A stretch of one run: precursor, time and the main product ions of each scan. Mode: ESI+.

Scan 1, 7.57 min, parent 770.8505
mass/charge|I
90.977|61
104.107|3
158.964|53
226.951|100
303.347|2
362.925|10

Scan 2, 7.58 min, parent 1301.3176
mass/charge|I
119.933|3
218.879|19
218.905|10
226.952|4
257.941|3
303.331|6
735.558|4
1301.317|100

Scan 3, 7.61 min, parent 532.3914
mass/charge|I
57.071|13
74.097|100
135.003|8
145.892|6
224.860|19
279.962|6
377.816|6
454.365|7
532.391|37

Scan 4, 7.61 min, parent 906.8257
mass/charge|I
90.977|46
158.964|44
226.951|100
249.997|2
294.938|5
303.335|5
362.926|19
430.911|7

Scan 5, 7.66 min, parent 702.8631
mass/charge|I
90.977|70
158.964|66
226.951|100
294.939|2
303.333|2
362.925|5

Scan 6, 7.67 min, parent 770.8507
mass/charge|I
90.977|62
158.964|59
226.951|100
294.937|5
303.319|5
362.927|9

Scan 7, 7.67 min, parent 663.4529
mass/charge|I
55.028|3
57.071|26
136.062|35
137.065|5
147.116|3
251.046|4
327.078|42
383.140|53
439.137|3
439.203|62
495.266|100
551.328|37
607.386|7
663.460|5

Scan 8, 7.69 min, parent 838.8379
mass/charge|I
74.097|2
90.977|44
158.964|49
226.951|100
294.938|6
362.926|17
430.912|7

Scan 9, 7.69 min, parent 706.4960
mass/charge|I
57.071|16
300.206|6
303.335|20
327.077|23
383.140|45
439.203|63
495.265|100
551.328|58
607.390|33
663.453|8

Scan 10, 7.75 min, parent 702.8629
mass/charge|I
90.977|68
158.964|60
226.951|100
294.939|2
303.312|3
362.923|5

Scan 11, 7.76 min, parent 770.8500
mass/charge|I
90.977|59
104.107|3
158.964|56
226.951|100
294.938|4
362.924|10

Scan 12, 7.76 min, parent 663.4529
mass/charge|I
55.028|3
57.071|24
136.062|31
137.065|3
147.117|2
251.047|3
303.344|4
327.078|38
383.140|46
439.203|57
495.265|100
551.328|41
607.392|7
663.462|4

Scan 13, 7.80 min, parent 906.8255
mass/charge|I
90.977|43
158.964|49
226.951|100
294.939|3
303.328|2
362.926|18
430.913|6

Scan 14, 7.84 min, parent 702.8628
mass/charge|I
90.977|68
158.964|58
226.951|100
362.927|6

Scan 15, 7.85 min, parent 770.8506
mass/charge|I
90.977|58
104.107|2
158.964|58
226.951|100
294.937|3
303.343|3
362.927|8

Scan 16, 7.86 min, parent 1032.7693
mass/charge|I
80.948|18
90.977|41
135.881|7
149.019|10
158.964|46
216.923|60
224.834|7
224.858|15
226.952|100
284.990|6
342.114|6
352.898|26
362.926|13
420.883|20
430.913|8
967.533|7

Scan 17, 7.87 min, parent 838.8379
mass/charge|I
90.977|42
158.964|45
224.854|4
226.951|100
294.938|6
362.926|17
430.914|4

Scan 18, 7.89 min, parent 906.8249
mass/charge|I
90.977|40
158.964|47
226.951|100
294.938|4
303.322|4
362.925|19
430.913|7

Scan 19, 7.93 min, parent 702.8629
mass/charge|I
90.977|72
158.964|66
226.951|100
294.939|2
303.313|2
362.925|5

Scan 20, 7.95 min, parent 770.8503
mass/charge|I
90.977|62
104.107|3
158.964|55
226.951|100
294.938|4
303.315|3
362.925|10

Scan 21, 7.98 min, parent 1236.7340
mass/charge|I
90.971|5
90.977|28
99.928|4
158.964|39
207.249|4
216.922|54
224.858|10
226.951|100
284.994|5
352.897|31
362.927|14
420.884|32
430.912|11
488.870|14
498.904|4
556.859|12
702.000|4

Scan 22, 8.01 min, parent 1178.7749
mass/charge|I
90.977|22
158.964|36
226.951|100
294.939|4
362.926|28
430.913|29
498.904|8
566.885|4

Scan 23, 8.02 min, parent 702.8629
mass/charge|I
90.977|68
158.964|60
218.793|3
226.951|100
294.939|2
362.926|6

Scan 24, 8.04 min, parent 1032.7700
mass/charge|I
80.948|19
90.977|43
149.018|6
158.964|42
216.922|62
226.951|100
284.908|4
284.993|5
294.941|4
352.897|26
362.927|13
411.506|2
420.884|27
430.914|10
488.869|4

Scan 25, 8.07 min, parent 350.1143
mass/charge|I
121.966|3
138.993|2
204.020|2
210.009|3
221.983|2
227.035|10
228.019|10
229.014|9
251.035|3
268.061|100
309.088|16

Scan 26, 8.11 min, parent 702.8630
mass/charge|I
90.977|54
148.043|2
158.964|55
226.951|100
294.938|3
303.316|4
362.926|5
545.005|3
700.648|2

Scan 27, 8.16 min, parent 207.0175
mass/charge|I
83.061|2
115.964|100
116.972|10
124.087|3
133.975|53
142.975|3
148.087|2
156.991|7
165.113|7
165.991|4
184.001|11

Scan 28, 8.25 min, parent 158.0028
mass/charge|I
72.081|5
78.998|8
97.008|35
106.992|25
113.060|4
125.003|100
134.972|3
148.018|5

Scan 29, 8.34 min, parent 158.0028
mass/charge|I
72.081|2
78.998|10
97.008|36
106.992|22
113.060|2
125.003|100
148.018|4

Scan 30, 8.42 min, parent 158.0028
mass/charge|I
72.081|2
78.998|9
97.008|36
106.992|24
113.060|2
125.003|100
148.019|4

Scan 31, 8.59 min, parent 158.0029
mass/charge|I
72.081|3
78.998|8
97.008|35
106.992|24
113.060|3
125.003|100
148.018|3

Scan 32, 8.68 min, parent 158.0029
mass/charge|I
72.081|4
78.998|8
97.008|36
106.992|22
113.060|3
125.003|100
148.018|3

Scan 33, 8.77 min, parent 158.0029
mass/charge|I
72.081|4
78.998|8
97.008|35
106.992|23
113.060|3
125.003|100
148.018|3

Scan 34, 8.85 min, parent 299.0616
mass/charge|I
50.920|7
67.900|8
91.057|8
224.807|17
283.030|17
299.061|100

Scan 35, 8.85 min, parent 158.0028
mass/charge|I
72.081|3
78.997|9
97.008|37
106.992|23
113.060|3
125.003|100
148.018|3

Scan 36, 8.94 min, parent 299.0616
mass/charge|I
57.911|5
59.934|6
198.854|6
266.999|6
281.052|8
283.029|22
284.917|6
299.061|100

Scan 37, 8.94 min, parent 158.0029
mass/charge|I
72.081|4
78.998|10
97.008|38
106.992|23
113.060|4
125.003|100
148.019|4

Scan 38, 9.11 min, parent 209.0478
mass/charge|I
54.977|33
91.911|35
100.094|36
209.048|100

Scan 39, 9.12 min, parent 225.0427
mass/charge|I
93.055|4
131.837|3
225.042|100

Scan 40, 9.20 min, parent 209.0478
mass/charge|I
77.888|27
96.921|25
98.924|22
125.083|29
160.965|25
209.048|100

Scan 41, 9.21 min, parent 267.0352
mass/charge|I
67.942|10
73.047|46
91.058|100
160.143|9
224.796|20
224.818|12
229.001|23
252.983|14
267.032|20

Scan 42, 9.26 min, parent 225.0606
mass/charge|I
61.971|100
71.005|85
191.790|96

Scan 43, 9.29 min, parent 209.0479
mass/charge|I
86.094|28
91.058|25
125.082|41
167.056|26
209.048|100

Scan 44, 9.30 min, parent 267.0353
mass/charge|I
73.047|46
91.058|100
224.791|10
224.812|20
227.022|13
229.000|22
252.982|18

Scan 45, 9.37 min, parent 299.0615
mass/charge|I
73.047|15
91.058|29
109.090|7
224.816|14
267.019|9
268.996|28
281.047|8
283.028|9
285.028|100
289.194|9
296.152|10
299.061|73

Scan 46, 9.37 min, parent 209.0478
mass/charge|I
89.934|31
107.875|32
125.082|73
159.833|35
159.850|29
209.048|100

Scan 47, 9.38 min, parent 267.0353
mass/charge|I
73.047|61
73.069|11
88.922|12
91.058|100
203.068|11
224.798|17
224.819|18
229.001|24
250.998|12
252.983|17
265.019|17
267.033|20

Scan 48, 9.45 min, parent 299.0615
mass/charge|I
73.047|16
91.058|23
144.967|8
181.932|10
222.039|36
268.997|36
285.028|88
295.365|11
299.062|100

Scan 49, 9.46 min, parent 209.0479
mass/charge|I
125.082|47
191.171|37
209.047|100

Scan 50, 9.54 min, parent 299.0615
mass/charge|I
73.047|13
89.906|8
91.058|20
149.176|8
224.803|16
259.823|7
268.998|33
283.026|13
285.028|83
299.061|100

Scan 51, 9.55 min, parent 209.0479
mass/charge|I
54.946|40
89.905|48
110.964|41
125.082|52
209.047|100

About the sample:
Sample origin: Escherichia coli
MS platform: Q Exactive HF
Preparation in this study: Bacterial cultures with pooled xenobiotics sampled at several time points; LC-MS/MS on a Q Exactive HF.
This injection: time: time point 1; method: Q Exactive HF
Data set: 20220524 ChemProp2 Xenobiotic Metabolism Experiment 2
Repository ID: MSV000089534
